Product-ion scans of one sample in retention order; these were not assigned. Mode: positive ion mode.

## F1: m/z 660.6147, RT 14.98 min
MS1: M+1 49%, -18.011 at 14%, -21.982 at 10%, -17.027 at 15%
"Product m/z","Int."
"171.014","100"
"391.304","32"
"643.586","26"
"155.019","23"
"153.003","19"
"660.612","15"
"407.300","5"
"264.268","5"
"389.288","4"
"523.492","4"
"272.727","4"
"497.188","4"
"205.943","3"
"152.060","3"
"57.084","3"

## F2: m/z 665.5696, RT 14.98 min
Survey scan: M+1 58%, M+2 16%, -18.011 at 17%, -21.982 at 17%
"Product m/z","Int."
"383.399","100"
"381.383","98"
"100.112","95"
"647.636","47"
"117.139","33"
"384.326","33"
"364.357","24"
"497.264","22"
"483.324","20"
"292.096","18"
"171.852","17"

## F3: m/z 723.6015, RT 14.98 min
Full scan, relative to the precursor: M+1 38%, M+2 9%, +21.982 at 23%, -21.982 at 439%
"Product m/z","Int."
"723.597","100"
"231.021","14"
"102.962","13"
"480.024","12"
"235.892","12"
"138.976","11"
"270.047","11"
"215.259","10"
"515.189","10"
"349.906","10"
"361.037","10"
"245.784","9"

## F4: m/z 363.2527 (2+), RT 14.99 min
"Product m/z","Int."
"149.023","100"
"57.070","97"
"99.117","4"
"91.998","3"
"167.034","2"
"139.093","2"

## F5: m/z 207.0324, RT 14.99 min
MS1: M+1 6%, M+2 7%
"Product m/z","Int."
"60.056","100"
"81.070","41"
"152.982","40"
"64.977","39"
"76.961","35"
"106.044","35"
"98.959","34"

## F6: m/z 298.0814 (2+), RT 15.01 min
"Product m/z","Int."
"300.061","100"
"284.030","17"
"282.051","10"
"267.999","4"

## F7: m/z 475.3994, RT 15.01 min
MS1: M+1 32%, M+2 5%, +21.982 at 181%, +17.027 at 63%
"Product m/z","Int."
"171.013","100"
"263.990","33"
"123.041","32"
"155.018","31"
"226.021","29"
"200.044","27"

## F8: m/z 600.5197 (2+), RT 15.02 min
"Product m/z","Int."
"411.347","100"
"383.314","81"
"71.086","63"
"57.070","49"
"155.143","44"
"81.070","41"
"95.086","32"
"109.101","31"
"383.360","22"
"85.101","22"
"116.122","22"
"375.056","21"
"102.813","20"
"270.232","20"
"89.479","20"
"155.810","20"
"55.760","19"
"60.815","16"

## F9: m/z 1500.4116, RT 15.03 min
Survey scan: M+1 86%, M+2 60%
"Product m/z","Int."
"239.094","100"
"299.061","94"
"225.042","60"
"167.055","59"
"359.027","51"
"355.068","39"
"285.009","28"
"360.028","25"
"300.061","22"
"356.068","18"
"226.042","17"
"149.044","14"
"221.084","14"
"418.991","13"
"357.066","12"
"344.976","11"
"240.095","10"
"301.058","10"
"281.050","10"
"283.028","10"
"373.077","10"
"429.084","10"

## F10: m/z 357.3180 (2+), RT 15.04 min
"Product m/z","Int."
"95.016","100"
"77.005","15"
"61.010","7"
"79.021","6"
"105.037","6"
"117.072","5"
"75.026","4"
"209.077","4"
"131.089","3"
"382.751","3"
"221.453","3"
"357.320","3"
"61.911","3"
"140.594","3"
"103.674","3"
"93.037","3"
"62.990","3"
"104.804","2"
"74.688","2"
"61.449","2"
"66.481","2"
"53.655","2"

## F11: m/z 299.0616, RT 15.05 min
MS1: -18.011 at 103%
"Product m/z","Int."
"285.028","100"
"283.048","39"
"299.063","23"
"268.996","13"
"227.040","9"
"267.018","8"
"73.047","7"
"91.057","7"
"120.064","6"
"281.056","6"
"234.764","5"
"206.797","5"
"161.979","5"
"89.949","4"

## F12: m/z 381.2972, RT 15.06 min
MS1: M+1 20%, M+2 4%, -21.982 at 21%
"Product m/z","Int."
"381.294","100"
"214.985","48"
"102.982","34"
"281.848","31"
"292.712","28"
"302.917","28"
"104.038","27"
"158.972","26"
"350.849","26"

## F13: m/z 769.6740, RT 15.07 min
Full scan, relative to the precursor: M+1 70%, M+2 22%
"Product m/z","Int."
"229.001","100"
"214.986","58"
"213.006","25"
"197.011","21"
"232.996","20"
"184.072","17"
"769.672","15"
"247.011","15"
"198.991","14"
"350.305","12"
"272.127","12"
"117.850","10"
"91.952","10"
"243.087","10"
"120.967","10"
"107.119","10"
"71.085","10"

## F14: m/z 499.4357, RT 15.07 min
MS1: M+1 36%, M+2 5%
"Product m/z","Int."
"171.014","100"
"155.019","21"
"153.003","19"
"239.113","16"
"391.306","11"
"475.399","9"
"223.117","6"
"221.101","4"

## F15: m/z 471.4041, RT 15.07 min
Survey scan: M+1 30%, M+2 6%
"Product m/z","Int."
"185.029","100"
"169.034","89"
"153.040","50"
"237.133","46"
"167.019","45"
"405.319","26"
"151.024","26"
"171.014","8"
"110.084","5"
"285.012","5"
"206.249","5"
"446.466","5"
"100.994","4"
"71.910","4"

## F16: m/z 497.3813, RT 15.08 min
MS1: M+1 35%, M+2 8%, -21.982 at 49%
"Product m/z","Int."
"497.379","100"
"272.830","34"
"353.227","34"
"297.184","31"
"168.896","31"
"115.971","28"

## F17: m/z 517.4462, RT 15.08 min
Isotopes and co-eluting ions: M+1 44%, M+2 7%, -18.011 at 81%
"Product m/z","Int."
"373.925","100"
"203.257","94"
"97.895","73"
"53.908","60"

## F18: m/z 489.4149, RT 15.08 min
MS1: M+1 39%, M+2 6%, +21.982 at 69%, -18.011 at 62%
"Product m/z","Int."
"266.834","100"
"339.130","99"
"190.770","93"
"65.911","79"

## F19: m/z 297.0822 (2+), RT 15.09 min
"Product m/z","Int."
"299.061","100"
"283.030","19"
"281.050","9"
"266.998","3"
"91.057","3"
"225.042","2"
"73.047","2"

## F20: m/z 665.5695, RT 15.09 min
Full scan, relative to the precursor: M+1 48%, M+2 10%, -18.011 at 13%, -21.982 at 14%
"Product m/z","Int."
"381.383","100"
"100.112","95"
"383.397","90"
"647.643","69"
"665.565","62"
"364.355","28"
"366.373","25"
"663.640","23"
"596.558","23"
"141.057","21"
"106.966","20"
"300.097","18"
"53.025","16"

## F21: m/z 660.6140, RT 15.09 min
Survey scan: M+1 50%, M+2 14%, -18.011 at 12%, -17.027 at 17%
"Product m/z","Int."
"171.013","100"
"391.306","33"
"153.003","20"
"155.019","17"
"643.581","16"
"509.928","5"
"484.149","4"
"434.309","4"
"463.426","4"
"196.866","4"

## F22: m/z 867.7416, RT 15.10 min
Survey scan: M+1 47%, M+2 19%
"Product m/z","Int."
"867.734","100"
"184.073","90"
"91.998","81"
"164.878","57"
"355.100","56"
"419.469","49"
"103.089","41"
"95.085","40"

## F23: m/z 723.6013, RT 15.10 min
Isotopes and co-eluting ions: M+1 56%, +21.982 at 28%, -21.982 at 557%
"Product m/z","Int."
"723.597","100"
"130.570","11"
"107.753","10"
"98.342","10"
"58.204","9"

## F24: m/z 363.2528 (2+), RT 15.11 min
"Product m/z","Int."
"149.023","100"
"57.070","96"
"99.116","3"

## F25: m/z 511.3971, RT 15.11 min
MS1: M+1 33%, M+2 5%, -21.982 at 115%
"Product m/z","Int."
"511.396","100"
"197.581","81"
"213.641","73"
"75.129","69"
"67.254","61"
"60.320","60"
"60.341","56"
"52.273","52"
"57.367","50"

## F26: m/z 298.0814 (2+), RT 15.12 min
"Product m/z","Int."
"300.061","100"
"284.031","18"
"282.051","9"
"268.000","4"
"91.057","2"

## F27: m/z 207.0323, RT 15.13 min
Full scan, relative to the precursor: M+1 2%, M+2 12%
"Product m/z","Int."
"60.056","100"
"207.032","71"
"109.100","47"
"189.093","44"
"67.054","41"
"115.998","39"
"190.026","38"

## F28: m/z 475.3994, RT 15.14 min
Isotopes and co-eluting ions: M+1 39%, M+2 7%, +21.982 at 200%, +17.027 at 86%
"Product m/z","Int."
"171.014","100"
"306.107","35"
"64.977","28"
"239.111","27"
"357.141","24"
"224.747","24"
"62.992","19"

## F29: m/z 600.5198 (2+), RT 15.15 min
"Product m/z","Int."
"411.346","100"
"383.315","62"
"95.085","52"
"71.085","49"
"155.143","40"
"57.070","34"
"85.101","30"
"415.528","18"
"81.070","16"
"421.880","16"
"72.185","16"
"109.101","16"
"276.105","15"
"127.111","15"
"333.126","15"
"83.085","15"
"140.339","14"
"411.438","14"
"77.601","14"
"271.558","14"
"152.730","14"
"54.411","13"

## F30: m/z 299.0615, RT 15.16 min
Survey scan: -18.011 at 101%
"Product m/z","Int."
"285.028","100"
"283.048","40"
"299.061","25"
"91.057","18"
"268.996","17"
"227.040","11"
"267.017","10"
"73.047","6"
"281.057","6"
"135.003","6"
"62.982","5"
"114.154","5"
"203.179","5"
"69.070","5"
"152.805","4"

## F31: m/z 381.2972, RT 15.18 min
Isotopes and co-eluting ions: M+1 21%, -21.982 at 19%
"Product m/z","Int."
"381.294","100"
"288.886","18"
"120.131","16"

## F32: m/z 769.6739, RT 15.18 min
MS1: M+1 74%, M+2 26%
"Product m/z","Int."
"229.001","100"
"214.986","46"
"213.006","43"
"769.669","22"
"247.011","20"
"197.010","17"
"184.074","17"
"760.705","13"
"232.996","12"
"57.070","11"
"326.069","11"
"223.217","10"
"74.880","9"
"60.995","8"
"53.950","8"

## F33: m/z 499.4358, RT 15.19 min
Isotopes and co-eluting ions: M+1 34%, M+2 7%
"Product m/z","Int."
"171.014","100"
"155.019","19"
"153.003","16"
"239.112","13"
"475.399","8"
"391.304","8"
"223.118","6"
"221.101","3"

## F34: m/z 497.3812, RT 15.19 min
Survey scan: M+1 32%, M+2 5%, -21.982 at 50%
"Product m/z","Int."
"497.379","100"
"370.194","44"
"464.202","42"
"381.708","42"
"260.174","41"
"220.945","37"
"65.018","34"
"56.891","34"

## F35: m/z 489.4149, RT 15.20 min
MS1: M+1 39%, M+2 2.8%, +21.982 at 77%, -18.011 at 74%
"Product m/z","Int."
"371.161","100"
"89.039","71"
"88.955","65"
"51.895","54"

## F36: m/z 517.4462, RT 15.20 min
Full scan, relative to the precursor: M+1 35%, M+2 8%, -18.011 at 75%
"Product m/z","Int."
"484.613","100"
"80.948","99"
"171.013","93"
"263.649","93"
"225.878","86"
"65.344","84"
"130.203","82"
"57.342","70"
"54.292","67"

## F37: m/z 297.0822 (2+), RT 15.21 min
"Product m/z","Int."
"299.061","100"
"283.030","20"
"281.050","10"
"266.998","3"
"91.057","3"
"225.042","2"
"73.047","2"

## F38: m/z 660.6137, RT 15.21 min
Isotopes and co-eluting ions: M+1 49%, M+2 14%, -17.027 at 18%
"Product m/z","Int."
"171.014","100"
"391.306","35"
"643.587","26"
"153.003","22"
"155.019","18"
"264.268","6"
"179.210","3"
"70.043","3"
"57.003","3"

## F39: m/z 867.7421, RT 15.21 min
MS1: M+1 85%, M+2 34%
"Product m/z","Int."
"867.731","100"
"184.073","76"
"214.758","37"
"256.136","33"
"212.856","30"

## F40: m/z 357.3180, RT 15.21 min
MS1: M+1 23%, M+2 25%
"Product m/z","Int."
"95.016","100"
"77.005","18"
"79.021","7"
"61.011","6"
"117.073","6"
"209.077","5"
"105.036","5"
"123.041","5"
"113.027","4"
"131.088","4"
"93.037","3"
"145.104","2"
"290.066","2"
"214.786","2"

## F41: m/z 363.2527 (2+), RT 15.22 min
"Product m/z","Int."
"149.023","100"
"57.070","92"
"99.116","2"

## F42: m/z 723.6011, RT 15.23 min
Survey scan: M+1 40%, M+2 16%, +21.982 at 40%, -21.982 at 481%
"Product m/z","Int."
"723.598","100"
"91.990","18"
"272.835","11"
"464.655","11"
"91.982","9"

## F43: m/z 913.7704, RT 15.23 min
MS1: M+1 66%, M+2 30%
"Product m/z","Int."
"254.962","100"
"240.982","93"
"254.997","60"
"256.977","51"
"361.706","50"
"658.365","41"
"297.276","37"

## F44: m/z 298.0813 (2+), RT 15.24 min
"Product m/z","Int."
"300.061","100"
"284.030","21"
"282.050","10"
"267.997","4"
"91.057","2"
"226.043","2"

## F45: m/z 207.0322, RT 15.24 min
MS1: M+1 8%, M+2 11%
"Product m/z","Int."
"60.056","100"
"147.116","62"
"207.032","60"
"149.096","59"
"106.073","45"
"108.953","42"

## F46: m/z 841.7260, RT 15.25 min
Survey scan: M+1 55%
"Product m/z","Int."
"841.725","100"
"184.073","36"
"83.085","28"
"71.085","26"
"95.085","24"
"585.480","21"
"587.497","19"
"563.498","17"
"155.907","16"
"565.518","16"
"69.070","15"
"135.116","14"
"121.101","14"
"84.066","12"
"81.069","12"

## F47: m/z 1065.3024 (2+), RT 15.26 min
"Product m/z","Int."
"359.026","100"
"355.068","95"
"285.009","87"
"299.061","87"
"356.071","40"
"225.042","39"
"300.062","36"
"360.027","30"
"286.010","25"
"361.023","25"
"301.060","24"
"357.070","18"
"1310.122","17"
"167.054","16"
"281.048","14"
"455.678","13"
"251.022","12"
"149.045","12"
"355.104","12"
"179.560","10"

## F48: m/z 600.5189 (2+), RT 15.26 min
"Product m/z","Int."
"411.346","100"
"383.314","74"
"57.070","57"
"155.143","42"
"95.085","41"
"91.998","38"
"81.070","35"
"71.085","27"
"191.627","20"
"224.011","19"
"85.101","18"
"128.750","18"
"62.550","17"
"121.150","16"
"80.224","15"
"56.457","15"
"63.193","15"

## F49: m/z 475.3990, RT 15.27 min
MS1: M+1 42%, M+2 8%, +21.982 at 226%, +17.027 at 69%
"Product m/z","Int."
"171.014","100"
"355.254","32"
"123.041","27"
"224.908","27"
"407.696","25"
"99.119","23"
"57.070","23"
"64.977","22"

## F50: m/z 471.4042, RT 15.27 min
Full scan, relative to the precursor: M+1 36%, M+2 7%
"Product m/z","Int."
"185.029","100"
"169.034","82"
"153.039","53"
"237.133","47"
"167.019","44"
"405.320","24"
"151.024","21"
"171.013","11"
"253.127","8"
"153.003","5"
"110.003","4"
"299.010","4"
"299.231","4"
"159.879","4"
"54.992","4"

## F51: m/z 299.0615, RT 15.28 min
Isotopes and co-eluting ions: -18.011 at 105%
"Product m/z","Int."
"285.027","100"
"283.048","45"
"299.062","17"
"268.997","11"
"91.057","10"
"227.039","10"
"73.047","10"
"281.059","6"
"276.765","6"
"253.279","5"
"62.982","5"
"135.003","5"
"123.041","5"
"179.191","5"
"144.094","4"

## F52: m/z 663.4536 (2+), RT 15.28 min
"Product m/z","Int."
"495.265","100"
"551.326","41"
"439.205","40"
"607.394","12"
"383.142","11"
"300.471","10"
"215.272","10"
"342.888","10"
"625.211","10"
"173.010","10"
"91.997","10"
"57.070","9"
"537.975","8"
"544.880","8"
"75.394","7"
"63.456","7"
"76.874","7"
"60.196","7"
"54.025","7"

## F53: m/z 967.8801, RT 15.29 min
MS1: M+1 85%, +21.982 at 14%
"Product m/z","Int."
"384.327","100"
"386.341","59"
"401.352","40"
"105.070","35"
"355.297","24"
"184.073","22"
"183.793","19"

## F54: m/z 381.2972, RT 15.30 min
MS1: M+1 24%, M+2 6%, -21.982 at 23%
"Product m/z","Int."
"381.295","100"
"91.997","57"
"318.051","28"
"355.295","27"
"116.137","24"
"119.964","24"
"277.735","24"
"137.095","23"
"76.957","22"

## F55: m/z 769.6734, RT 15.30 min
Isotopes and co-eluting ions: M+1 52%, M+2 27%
"Product m/z","Int."
"229.001","100"
"214.986","60"
"769.668","40"
"213.005","34"
"184.073","27"
"91.998","26"
"247.011","19"
"670.382","15"
"547.213","15"
"197.012","15"
"204.922","14"
"415.229","14"
"396.688","14"
"282.096","12"
"136.885","12"
"81.964","11"
"68.031","11"

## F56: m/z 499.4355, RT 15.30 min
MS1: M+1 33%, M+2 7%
"Product m/z","Int."
"171.014","100"
"155.019","19"
"239.112","19"
"153.003","17"
"391.305","10"
"475.398","8"
"223.117","7"
"137.008","3"
"407.299","3"
"91.998","3"
"402.436","2"

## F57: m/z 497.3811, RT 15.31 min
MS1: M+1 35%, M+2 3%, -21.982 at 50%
"Product m/z","Int."
"497.376","100"
"458.069","61"
"271.927","55"
"77.905","48"
"74.979","47"
"84.067","45"
"86.959","44"
"55.005","40"
"53.905","37"

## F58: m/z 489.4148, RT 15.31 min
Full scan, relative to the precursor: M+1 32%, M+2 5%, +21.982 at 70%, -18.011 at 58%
"Product m/z","Int."
"371.164","100"
"272.052","64"
"376.910","64"
"214.271","63"
"173.204","58"
"66.925","57"
"56.957","53"

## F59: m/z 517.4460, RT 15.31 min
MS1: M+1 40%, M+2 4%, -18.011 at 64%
"Product m/z","Int."
"171.013","100"
"418.483","97"
"284.743","91"
"340.334","91"
"100.875","88"
"55.050","86"

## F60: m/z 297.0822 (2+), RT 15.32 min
"Product m/z","Int."
"299.061","100"
"283.030","20"
"281.050","11"
"91.057","3"
"266.999","3"
"225.042","2"
"73.047","2"

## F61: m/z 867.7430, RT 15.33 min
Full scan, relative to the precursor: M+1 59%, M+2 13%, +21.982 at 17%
"Product m/z","Int."
"867.734","100"
"272.907","50"
"184.072","48"
"157.069","46"
"91.998","46"
"318.976","46"
"247.241","40"
"326.076","39"
"324.321","38"
"86.959","35"
"97.951","33"
"96.131","33"

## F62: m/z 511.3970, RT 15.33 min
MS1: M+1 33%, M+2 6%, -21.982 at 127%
"Product m/z","Int."
"353.723","100"
"285.186","83"
"477.294","83"
"179.098","80"
"212.876","76"

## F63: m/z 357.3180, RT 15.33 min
"Product m/z","Int."
"95.016","100"
"77.005","14"
"105.036","8"
"209.079","6"
"79.021","6"
"61.010","5"
"93.037","5"
"117.072","4"
"131.088","4"
"107.052","3"
"273.079","3"
"113.026","3"
"115.121","3"
"137.900","2"

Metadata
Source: Homo sapiens
MS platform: Thermo Q Exactive Orbitrap
Preparation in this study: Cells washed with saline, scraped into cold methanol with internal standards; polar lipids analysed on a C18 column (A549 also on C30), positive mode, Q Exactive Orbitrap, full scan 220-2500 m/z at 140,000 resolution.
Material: lung cancer cells
Time: 24 hours
Method: reversed phase C18, positive mode
Genotype: wild type
Strain: A549
Study: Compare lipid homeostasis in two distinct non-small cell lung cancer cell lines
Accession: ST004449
